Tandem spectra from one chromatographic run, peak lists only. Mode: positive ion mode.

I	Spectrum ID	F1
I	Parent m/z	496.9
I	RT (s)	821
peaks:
(87.1, 1),
(89.1, 62),
(90.2, 2),
(130.2, 1),
(133.2, 48),
(134.2, 2),
(177.3, 15),
(195.3, 4),
(221.4, 1),
(239.4, 4),
(283.5, 100),
(284.5, 10),
(479.9, 4),
(496.9, 8)

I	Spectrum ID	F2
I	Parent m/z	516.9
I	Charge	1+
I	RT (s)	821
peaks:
(81.2, 51),
(95.2, 26),
(109.2, 23),
(121.2, 22),
(135.3, 23),
(173.5, 33),
(183.3, 26),
(203.3, 22),
(277.5, 88),
(279.5, 46),
(291.5, 33),
(309.5, 100),
(310.6, 27),
(311.6, 69),
(312.6, 23),
(375.6, 41),
(435.7, 22),
(436.7, 13),
(467.8, 19)

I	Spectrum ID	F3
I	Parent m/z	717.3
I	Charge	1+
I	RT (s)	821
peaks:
(87.1, 12),
(89.1, 100),
(90.2, 10),
(95.2, 10),
(126.8, 5),
(132.3, 5),
(133.2, 96),
(134.2, 23),
(147.3, 4),
(149.2, 5),
(173.5, 10),
(173.5, 37),
(175.4, 4),
(177.3, 28),
(178.3, 10),
(221.4, 8),
(337.9, 5),
(493.0, 11),
(503.8, 32),
(504.8, 59),
(505.8, 12),
(511.0, 16),
(525.0, 32),
(529.0, 12),
(541.9, 4),
(543.0, 17),
(638.2, 5),
(640.8, 21),
(700.9, 8)

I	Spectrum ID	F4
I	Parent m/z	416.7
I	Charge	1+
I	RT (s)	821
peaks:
(81.2, 14),
(95.2, 17),
(109.2, 13),
(113.2, 20),
(146.8, 5),
(146.9, 4),
(149.2, 7),
(225.0, 4),
(279.5, 11),
(289.5, 10),
(299.5, 9),
(307.6, 27),
(317.6, 33),
(335.6, 100),
(336.6, 19),
(339.6, 14),
(349.6, 15),
(353.6, 76),
(354.6, 18),
(367.6, 48),
(368.7, 10),
(399.7, 6),
(416.7, 11)

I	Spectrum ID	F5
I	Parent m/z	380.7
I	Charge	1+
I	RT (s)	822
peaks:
(65.9, 2),
(70.1, 51),
(71.2, 5),
(89.1, 57),
(130.2, 8),
(133.2, 34),
(148.0, 2),
(151.2, 8),
(154.3, 7),
(173.5, 12),
(177.3, 5),
(195.3, 100),
(196.3, 8),
(264.5, 6),
(312.1, 2),
(331.6, 4),
(348.6, 5),
(348.6, 27),
(349.6, 7),
(363.7, 11),
(364.7, 3),
(380.7, 5)

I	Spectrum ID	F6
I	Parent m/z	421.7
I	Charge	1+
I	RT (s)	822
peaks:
(69.1, 6),
(71.2, 8),
(73.1, 4),
(81.2, 8),
(84.9, 4),
(85.2, 6),
(87.1, 38),
(89.1, 33),
(95.2, 5),
(108.9, 4),
(109.2, 13),
(118.1, 4),
(133.2, 25),
(163.3, 5),
(169.3, 8),
(173.5, 26),
(177.3, 5),
(193.3, 8),
(195.3, 47),
(239.4, 14),
(340.2, 4),
(370.3, 4),
(389.7, 4),
(403.7, 6),
(405.7, 5),
(421.7, 100),
(421.7, 6)

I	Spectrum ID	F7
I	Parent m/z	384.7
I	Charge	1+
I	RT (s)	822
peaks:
(83.2, 6),
(97.2, 5),
(106.2, 11),
(109.2, 10),
(117.2, 7),
(132.2, 10),
(133.9, 4),
(135.3, 8),
(146.8, 5),
(146.8, 5),
(155.9, 4),
(173.5, 7),
(182.1, 4),
(200.3, 21),
(202.4, 6),
(217.0, 4),
(221.2, 4),
(262.9, 4),
(286.5, 9),
(288.5, 9),
(303.5, 8),
(324.7, 5),
(334.6, 9),
(338.7, 10),
(342.7, 4),
(352.6, 6),
(367.6, 7),
(384.7, 100)

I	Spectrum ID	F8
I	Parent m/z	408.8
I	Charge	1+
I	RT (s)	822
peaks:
(71.2, 1),
(89.1, 39),
(90.2, 2),
(107.2, 4),
(130.2, 4),
(133.2, 26),
(134.2, 1),
(151.2, 5),
(177.3, 5),
(195.3, 100),
(196.3, 7),
(391.7, 2)

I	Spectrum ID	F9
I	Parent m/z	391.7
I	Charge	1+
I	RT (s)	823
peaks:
(71.2, 3),
(83.2, 1),
(85.2, 2),
(87.1, 3),
(89.1, 83),
(90.2, 3),
(107.2, 6),
(130.2, 4),
(133.2, 46),
(134.2, 2),
(146.8, 1),
(146.9, 1),
(149.2, 6),
(151.2, 12),
(173.5, 2),
(177.3, 9),
(195.3, 100),
(196.3, 8),
(359.6, 3),
(391.7, 5)

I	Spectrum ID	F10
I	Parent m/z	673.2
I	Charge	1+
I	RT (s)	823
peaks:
(87.1, 8),
(89.1, 93),
(90.2, 3),
(130.2, 9),
(131.2, 4),
(133.2, 93),
(134.2, 5),
(175.3, 3),
(177.3, 32),
(178.3, 3),
(221.4, 6),
(283.5, 4),
(309.5, 2),
(327.5, 3),
(353.6, 2),
(371.6, 4),
(415.7, 5),
(416.7, 1),
(459.7, 100),
(460.7, 29),
(656.2, 4),
(657.2, 2),
(673.1, 1),
(673.2, 58)

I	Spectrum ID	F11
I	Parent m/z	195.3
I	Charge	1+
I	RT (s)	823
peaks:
(79.0, 3),
(89.1, 100),
(93.4, 3),
(94.9, 4),
(102.2, 3),
(107.2, 6),
(114.1, 7),
(117.8, 3),
(121.2, 3),
(130.2, 5),
(133.2, 27),
(135.2, 4),
(151.2, 5),
(154.3, 7),
(160.7, 4),
(173.5, 6),
(173.5, 20),
(176.1, 3),
(195.3, 4),
(195.3, 14)

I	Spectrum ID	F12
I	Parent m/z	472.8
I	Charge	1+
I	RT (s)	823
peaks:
(81.2, 16),
(83.2, 27),
(95.2, 27),
(97.2, 25),
(109.2, 26),
(121.2, 15),
(133.2, 17),
(146.9, 9),
(171.3, 20),
(173.3, 23),
(187.3, 18),
(217.4, 40),
(235.4, 46),
(253.5, 43),
(271.5, 40),
(285.5, 38),
(373.6, 17),
(405.7, 14),
(431.7, 100),
(432.7, 59),
(472.8, 12)

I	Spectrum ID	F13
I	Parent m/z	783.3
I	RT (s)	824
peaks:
(86.4, 5),
(89.3, 5),
(89.3, 5),
(91.5, 5),
(92.0, 5),
(98.3, 6),
(110.5, 7),
(126.5, 8),
(132.9, 8),
(135.5, 9),
(142.1, 9),
(148.3, 8),
(153.0, 8),
(153.5, 9),
(165.2, 9),
(173.5, 100),
(173.5, 34),
(191.3, 9),
(198.1, 9),
(226.5, 11),
(248.2, 10),
(253.0, 10),
(332.8, 12),
(337.8, 11),
(350.1, 9),
(401.1, 11),
(415.2, 11),
(446.2, 13),
(467.1, 11),
(479.8, 14),
(638.4, 15),
(767.4, 12)

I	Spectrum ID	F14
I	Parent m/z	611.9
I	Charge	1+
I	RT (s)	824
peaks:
(81.2, 1),
(95.2, 1),
(173.5, 7),
(291.5, 1),
(420.6, 1),
(421.7, 2),
(451.7, 1),
(465.7, 3),
(480.7, 5),
(481.7, 1),
(491.7, 3),
(492.7, 1),
(503.7, 11),
(504.7, 4),
(508.8, 3),
(535.8, 14),
(536.8, 5),
(537.8, 1),
(538.8, 3),
(539.8, 2),
(552.8, 2),
(565.8, 1),
(567.9, 93),
(568.8, 1),
(568.9, 39),
(568.9, 1),
(579.8, 4),
(579.9, 1),
(580.8, 2),
(593.9, 11),
(594.9, 3),
(611.9, 100),
(612.0, 1),
(612.0, 1)

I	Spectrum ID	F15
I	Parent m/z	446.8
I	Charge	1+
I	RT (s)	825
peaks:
(81.2, 20),
(97.2, 23),
(121.2, 37),
(125.2, 31),
(139.2, 47),
(163.3, 24),
(171.3, 22),
(181.3, 22),
(189.3, 26),
(203.3, 78),
(217.4, 100),
(231.4, 28),
(245.4, 41),
(259.4, 95),
(273.5, 44),
(305.6, 24),
(369.7, 18),
(379.7, 12),
(415.7, 64),
(416.7, 14),
(429.7, 17),
(430.8, 6),
(446.8, 8)

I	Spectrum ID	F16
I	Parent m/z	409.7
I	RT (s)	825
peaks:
(71.2, 6),
(89.1, 63),
(90.2, 13),
(107.2, 6),
(133.2, 37),
(134.2, 12),
(151.2, 6),
(173.3, 6),
(177.3, 5),
(183.3, 5),
(195.3, 100),
(196.3, 60),
(197.3, 5),
(199.3, 28),
(237.4, 13),
(265.4, 14),
(363.7, 3),
(364.7, 1),
(391.7, 38),
(392.7, 8),
(392.7, 4),
(409.7, 61)

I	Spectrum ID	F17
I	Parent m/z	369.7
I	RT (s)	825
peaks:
(83.2, 2),
(84.3, 1),
(95.2, 2),
(99.8, 1),
(100.9, 1),
(101.2, 2),
(109.2, 2),
(111.7, 1),
(115.5, 1),
(135.3, 1),
(146.8, 2),
(146.8, 2),
(146.9, 3),
(146.9, 2),
(154.6, 1),
(173.5, 1),
(177.3, 3),
(191.3, 2),
(205.1, 2),
(274.4, 1),
(324.6, 4),
(369.6, 37),
(369.7, 100),
(369.8, 3),
(369.8, 21)

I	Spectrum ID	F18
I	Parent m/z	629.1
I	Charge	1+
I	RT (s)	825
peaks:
(87.1, 5),
(89.1, 90),
(90.2, 3),
(130.2, 8),
(131.2, 3),
(133.2, 95),
(134.2, 4),
(173.5, 3),
(175.3, 2),
(177.3, 29),
(178.3, 2),
(221.4, 7),
(239.4, 2),
(283.5, 3),
(327.5, 4),
(371.6, 6),
(415.7, 100),
(416.7, 20),
(612.1, 5),
(613.1, 2),
(629.0, 1),
(629.1, 52)

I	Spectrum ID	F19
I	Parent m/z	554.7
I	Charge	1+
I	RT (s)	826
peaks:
(73.1, 18),
(91.1, 13),
(114.2, 4),
(149.2, 2),
(167.2, 2),
(173.5, 3),
(173.5, 2),
(207.2, 1),
(223.3, 67),
(224.3, 12),
(225.3, 20),
(226.3, 3),
(227.2, 2),
(267.3, 2),
(269.2, 3),
(281.3, 12),
(282.3, 3),
(285.3, 34),
(286.3, 8),
(297.4, 8),
(298.4, 2),
(299.4, 32),
(300.4, 8),
(303.3, 2),
(322.4, 1),
(355.4, 100),
(356.4, 40),
(359.4, 4),
(360.4, 2),
(371.5, 71),
(372.5, 34),
(373.5, 5),
(374.5, 2),
(429.5, 2),
(445.6, 1),
(555.1, 6)

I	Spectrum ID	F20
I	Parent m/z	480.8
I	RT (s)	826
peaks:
(85.1, 4),
(87.1, 10),
(89.1, 7),
(95.2, 5),
(97.2, 4),
(109.2, 4),
(123.2, 4),
(146.8, 2),
(146.8, 3),
(149.3, 4),
(153.2, 6),
(156.3, 9),
(180.4, 4),
(195.3, 38),
(202.3, 4),
(239.4, 9),
(240.4, 27),
(290.6, 9),
(301.0, 2),
(350.7, 46),
(351.7, 10),
(399.7, 2),
(402.7, 4),
(413.7, 3),
(420.8, 6),
(423.1, 2),
(431.7, 2),
(431.7, 3),
(434.8, 100),
(435.8, 28),
(449.8, 4),
(462.8, 27),
(463.8, 12),
(480.8, 6),
(480.8, 28),
(480.9, 4)

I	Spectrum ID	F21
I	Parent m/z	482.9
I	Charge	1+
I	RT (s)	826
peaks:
(89.1, 61),
(90.2, 2),
(130.2, 6),
(133.2, 50),
(134.2, 3),
(173.5, 2),
(173.5, 2),
(177.3, 16),
(195.3, 4),
(239.4, 4),
(283.5, 100),
(284.5, 14),
(341.6, 3),
(359.6, 2),
(373.6, 2),
(383.6, 2),
(401.7, 4),
(402.7, 2),
(415.7, 5),
(416.7, 3),
(433.7, 7),
(433.8, 1),
(434.7, 3),
(465.8, 6),
(466.8, 2),
(482.8, 2),
(482.8, 1),
(482.9, 6)

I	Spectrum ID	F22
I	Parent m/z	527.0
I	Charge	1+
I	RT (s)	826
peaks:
(89.1, 94),
(107.2, 6),
(133.2, 69),
(134.2, 6),
(145.3, 18),
(173.5, 5),
(177.3, 16),
(221.4, 5),
(239.4, 4),
(277.5, 6),
(283.5, 5),
(291.5, 5),
(309.5, 6),
(323.6, 5),
(327.5, 100),
(328.5, 21),
(445.8, 1),
(509.9, 6),
(510.9, 3),
(527.0, 17)

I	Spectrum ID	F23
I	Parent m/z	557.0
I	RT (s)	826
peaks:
(89.1, 85),
(91.1, 6),
(95.2, 8),
(109.2, 5),
(133.2, 85),
(146.8, 3),
(173.5, 5),
(177.3, 24),
(221.4, 7),
(223.3, 11),
(224.3, 6),
(225.3, 5),
(225.3, 7),
(277.5, 5),
(283.5, 6),
(285.3, 5),
(287.3, 9),
(299.4, 3),
(300.4, 4),
(327.5, 7),
(355.4, 7),
(356.4, 11),
(357.4, 23),
(358.4, 12),
(371.6, 100),
(372.5, 8),
(372.6, 26),
(373.5, 14),
(374.5, 9),
(475.8, 3),
(507.9, 4),
(539.9, 9),
(541.0, 6),
(556.9, 9),
(557.0, 29),
(557.1, 4)

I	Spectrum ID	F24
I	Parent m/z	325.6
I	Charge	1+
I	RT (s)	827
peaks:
(60.9, 5),
(67.1, 49),
(69.1, 84),
(81.2, 100),
(93.2, 23),
(95.2, 76),
(105.9, 6),
(109.2, 42),
(119.2, 20),
(121.2, 25),
(123.2, 25),
(141.3, 20),
(147.3, 24),
(173.5, 30),
(261.5, 19),
(262.2, 9),
(280.9, 7),
(284.6, 29),
(293.5, 53),
(325.6, 44)

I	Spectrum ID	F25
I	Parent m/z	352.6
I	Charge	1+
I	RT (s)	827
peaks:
(71.2, 6),
(83.2, 5),
(89.1, 12),
(92.0, 5),
(127.9, 4),
(133.2, 6),
(151.2, 6),
(173.5, 41),
(173.5, 14),
(195.3, 10),
(215.9, 4),
(292.5, 41),
(293.5, 7),
(310.5, 7),
(335.6, 7),
(338.5, 67),
(339.6, 10),
(352.6, 100),
(352.6, 5)

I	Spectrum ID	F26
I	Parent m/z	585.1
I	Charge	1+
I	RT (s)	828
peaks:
(87.1, 4),
(89.1, 86),
(90.2, 3),
(130.2, 8),
(131.2, 2),
(133.2, 77),
(134.2, 5),
(173.5, 7),
(177.3, 23),
(195.3, 1),
(221.4, 4),
(239.4, 2),
(283.5, 6),
(327.5, 5),
(371.6, 100),
(372.6, 21),
(568.0, 5),
(569.0, 2),
(584.9, 1),
(585.1, 33)

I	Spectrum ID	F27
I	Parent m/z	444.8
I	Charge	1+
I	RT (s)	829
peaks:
(81.2, 31),
(83.2, 19),
(95.2, 42),
(97.2, 17),
(109.2, 36),
(121.2, 19),
(123.2, 19),
(134.2, 37),
(151.3, 19),
(173.5, 37),
(215.4, 26),
(317.6, 16),
(327.6, 15),
(335.6, 39),
(345.6, 61),
(349.7, 100),
(350.7, 16),
(351.7, 8),
(359.7, 21),
(363.6, 55),
(364.7, 13),
(367.7, 31),
(377.7, 49),
(378.7, 10),
(381.7, 16),
(395.7, 93),
(396.7, 24),
(413.7, 15),
(427.8, 19),
(444.8, 35)

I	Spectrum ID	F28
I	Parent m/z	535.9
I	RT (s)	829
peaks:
(89.1, 2),
(95.2, 4),
(107.2, 3),
(109.2, 5),
(116.1, 2),
(121.2, 3),
(127.2, 3),
(139.2, 3),
(146.8, 3),
(146.9, 3),
(150.2, 2),
(151.3, 3),
(165.3, 3),
(173.5, 3),
(187.3, 5),
(191.3, 4),
(229.4, 18),
(235.4, 3),
(291.5, 3),
(307.5, 3),
(333.6, 3),
(361.1, 2),
(397.9, 2),
(409.2, 2),
(472.3, 4),
(487.8, 6),
(501.9, 3),
(503.8, 2),
(535.9, 6),
(535.9, 100),
(535.9, 7)

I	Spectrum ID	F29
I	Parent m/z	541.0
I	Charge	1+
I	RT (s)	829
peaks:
(87.1, 2),
(89.1, 52),
(90.2, 3),
(130.2, 5),
(131.2, 1),
(133.2, 54),
(134.2, 4),
(173.5, 2),
(177.3, 16),
(178.3, 1),
(195.3, 1),
(221.4, 3),
(239.4, 4),
(283.5, 4),
(327.5, 100),
(328.5, 21),
(523.9, 5),
(524.9, 3),
(541.0, 17)

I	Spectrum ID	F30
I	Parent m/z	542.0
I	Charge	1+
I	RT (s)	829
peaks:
(89.1, 100),
(90.2, 20),
(109.2, 4),
(130.2, 4),
(133.2, 91),
(134.2, 24),
(173.5, 9),
(177.3, 21),
(178.3, 9),
(275.5, 11),
(284.5, 4),
(289.5, 5),
(307.5, 7),
(327.5, 72),
(328.5, 76),
(329.5, 18),
(475.8, 3),
(493.8, 3),
(524.9, 6),
(525.9, 2),
(541.8, 2),
(541.9, 5),
(542.0, 24)

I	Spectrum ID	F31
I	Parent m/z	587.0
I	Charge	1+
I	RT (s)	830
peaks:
(81.1, 15),
(89.1, 9),
(123.2, 7),
(133.2, 6),
(137.2, 7),
(155.2, 100),
(156.2, 8),
(179.3, 7),
(203.3, 12),
(211.3, 87),
(212.3, 13),
(229.4, 12),
(277.5, 26),
(291.5, 17),
(309.5, 44),
(310.6, 11),
(323.6, 27),
(351.6, 10),
(437.7, 6),
(438.7, 3),
(587.0, 3),
(587.1, 2)

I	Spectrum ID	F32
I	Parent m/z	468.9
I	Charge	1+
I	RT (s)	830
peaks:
(81.2, 2),
(89.1, 70),
(109.2, 4),
(121.2, 3),
(125.2, 2),
(130.2, 8),
(133.2, 48),
(134.2, 3),
(144.0, 1),
(173.5, 4),
(173.5, 4),
(177.3, 17),
(195.3, 4),
(208.9, 1),
(214.4, 3),
(239.4, 11),
(242.1, 1),
(283.5, 100),
(284.5, 14),
(387.7, 3),
(401.7, 1),
(415.7, 2),
(419.7, 4),
(433.8, 2),
(436.7, 1),
(444.0, 1),
(451.8, 9),
(452.8, 2),
(468.8, 2),
(468.9, 4)

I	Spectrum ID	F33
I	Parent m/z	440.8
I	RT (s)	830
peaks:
(71.2, 6),
(73.0, 2),
(81.2, 5),
(89.1, 19),
(95.2, 7),
(109.2, 7),
(133.2, 16),
(173.5, 13),
(174.2, 12),
(239.4, 18),
(240.4, 6),
(241.4, 6),
(272.0, 2),
(275.3, 3),
(278.6, 28),
(279.5, 8),
(307.2, 2),
(320.6, 6),
(338.6, 39),
(339.6, 6),
(362.7, 5),
(380.7, 100),
(381.7, 19),
(391.7, 3),
(422.7, 27),
(423.8, 10),
(440.8, 69)

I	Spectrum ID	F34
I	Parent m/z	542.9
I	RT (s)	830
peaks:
(81.2, 19),
(83.2, 16),
(89.1, 100),
(90.2, 25),
(95.2, 19),
(109.2, 25),
(121.2, 16),
(133.2, 81),
(134.2, 22),
(146.8, 6),
(177.3, 16),
(275.5, 59),
(289.5, 28),
(307.5, 37),
(327.5, 47),
(328.5, 43),
(329.5, 57),
(526.0, 8),
(542.9, 8),
(543.0, 12)

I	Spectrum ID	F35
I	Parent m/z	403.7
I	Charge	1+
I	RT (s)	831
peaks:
(76.5, 1),
(81.2, 1),
(85.1, 1),
(95.1, 1),
(95.2, 2),
(105.1, 9),
(117.9, 1),
(127.2, 2),
(133.6, 1),
(147.2, 15),
(148.2, 100),
(149.2, 6),
(165.3, 42),
(166.3, 3),
(173.5, 3),
(214.1, 1),
(281.6, 29),
(282.6, 10),
(282.6, 4),
(310.1, 1),
(325.1, 1),
(403.7, 2),
(403.7, 24)

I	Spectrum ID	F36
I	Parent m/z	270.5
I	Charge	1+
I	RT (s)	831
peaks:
(58.1, 4),
(68.5, 4),
(71.2, 7),
(75.4, 4),
(98.0, 4),
(102.2, 4),
(116.2, 4),
(173.5, 51),
(195.1, 4),
(203.0, 4),
(225.3, 4),
(230.5, 9),
(270.5, 4),
(270.5, 100),
(270.6, 35)

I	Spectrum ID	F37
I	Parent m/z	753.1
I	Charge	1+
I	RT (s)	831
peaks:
(94.6, 4),
(117.0, 5),
(117.2, 5),
(122.6, 5),
(123.2, 6),
(129.2, 6),
(159.4, 7),
(163.9, 6),
(173.5, 15),
(173.5, 81),
(189.1, 7),
(192.5, 9),
(295.5, 8),
(454.4, 7),
(551.5, 8),
(561.8, 17),
(562.8, 11),
(593.9, 15),
(594.9, 12),
(621.9, 100),
(622.9, 46),
(666.9, 8),
(697.5, 8),
(753.1, 19),
(753.2, 16)

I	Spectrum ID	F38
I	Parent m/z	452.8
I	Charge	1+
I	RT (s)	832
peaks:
(89.1, 40),
(90.2, 1),
(130.2, 4),
(133.2, 37),
(134.2, 2),
(151.2, 4),
(173.5, 1),
(177.3, 7),
(184.3, 3),
(195.3, 3),
(239.4, 100),
(240.4, 9),
(322.6, 2),
(392.7, 5),
(393.7, 2),
(434.8, 1),
(435.8, 5),
(436.8, 1),
(452.8, 4),
(452.8, 1)

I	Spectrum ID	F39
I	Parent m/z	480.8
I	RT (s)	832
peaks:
(81.2, 6),
(83.2, 7),
(87.1, 16),
(89.1, 15),
(95.2, 7),
(109.0, 3),
(109.2, 10),
(112.1, 3),
(133.2, 10),
(146.8, 4),
(146.9, 4),
(156.3, 10),
(166.3, 9),
(173.5, 7),
(195.3, 11),
(202.3, 9),
(226.4, 60),
(227.4, 8),
(239.4, 21),
(269.5, 15),
(307.9, 4),
(316.8, 3),
(346.2, 4),
(350.7, 4),
(364.7, 17),
(365.7, 4),
(413.8, 4),
(420.8, 5),
(431.7, 5),
(434.8, 100),
(435.8, 40),
(449.7, 9),
(462.8, 27),
(480.8, 7),
(480.8, 32),
(480.9, 7)

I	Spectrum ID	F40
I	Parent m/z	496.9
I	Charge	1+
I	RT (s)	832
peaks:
(87.1, 1),
(89.1, 54),
(90.2, 2),
(130.2, 6),
(133.2, 46),
(134.2, 3),
(173.5, 3),
(177.3, 15),
(178.3, 1),
(195.3, 4),
(239.4, 4),
(283.5, 100),
(284.5, 16),
(479.9, 7),
(480.9, 3),
(496.9, 7),
(497.1, 2)

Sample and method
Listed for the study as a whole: Synechococcus, environmental samples
MS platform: Orbitrap ID-X
Preparation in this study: Solid-phase extraction (PPL) of marine DOM and algal extracts; LC-MS/MS on Orbitrap ID-X, positive mode, data-dependent MS2.
Extract: PPL solid-phase extraction
Method: Orbitrap ID-X, positive mode, MS2
Project: DOM Interlab-LCMS 2021 - lab13
